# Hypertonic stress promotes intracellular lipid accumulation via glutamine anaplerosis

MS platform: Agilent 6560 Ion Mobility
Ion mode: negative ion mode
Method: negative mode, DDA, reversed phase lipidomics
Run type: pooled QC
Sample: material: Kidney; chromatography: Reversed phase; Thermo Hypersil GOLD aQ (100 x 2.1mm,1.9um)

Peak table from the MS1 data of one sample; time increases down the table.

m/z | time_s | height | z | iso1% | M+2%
733.0482 | 1013 | 4.0e3 | - | - | -
845.6133 | 1013 | 3.9e3 | - | - | -
335.0084 | 1013 | 3.7e3 | - | - | -
919.0578 | 1013 | 3.5e3 | - | - | -
879.0552 | 1013 | 3.4e3 | - | - | -
405.0138 | 1014 | 5.2e3 | - | - | -
623.0349 | 1014 | 4.0e3 | - | - | -
749.0456 | 1014 | 3.5e3 | - | - | -
315.0065 | 1014 | 3.5e3 | - | - | -
239.0594 | 1015 | 9.1e3 | - | - | -
313.0780 | 1015 | 4.9e3 | - | - | -
391.0057 | 1015 | 4.8e3 | - | - | -
613.0294 | 1015 | 4.1e3 | - | - | -
321.0087 | 1015 | 3.8e3 | - | - | -
543.0269 | 1015 | 3.8e3 | - | - | -
461.0192 | 1015 | 3.8e3 | - | - | -
369.0084 | 1015 | 3.7e3 | - | - | -
929.0575 | 1015 | 3.7e3 | - | - | -
683.0312 | 1015 | 3.5e3 | - | - | -
481.0033 | 1015 | 3.4e3 | - | - | -
209.0032 | 1015 | 3.3e3 | - | - | -
997.7931 | 1016 | 5.0e3 | 1 | 68 | -
280.9951 | 1016 | 4.8e3 | - | - | -
501.0236 | 1016 | 4.2e3 | - | - | -
619.0312 | 1016 | 4.1e3 | - | - | -
541.0247 | 1016 | 3.8e3 | - | - | -
244.9930 | 1016 | 3.7e3 | - | - | -
1023.8072 | 1016 | 3.6e3 | - | - | -
407.0127 | 1016 | 3.6e3 | - | - | -
1065.8180 | 1016 | 3.6e3 | - | - | -
231.0038 | 1016 | 3.6e3 | - | - | -
799.0387 | 1016 | 3.4e3 | - | - | -
230.9876 | 1017 | 4.8e3 | - | - | -
643.0340 | 1017 | 4.2e3 | - | - | -
289.0062 | 1017 | 4.2e3 | - | - | -
165.0407 | 1017 | 4.0e3 | - | - | -
565.0271 | 1017 | 3.9e3 | - | - | -
633.6531 | 1017 | 3.9e3 | - | - | -
365.0125 | 1017 | 3.9e3 | - | - | -
607.0287 | 1017 | 3.8e3 | - | - | -
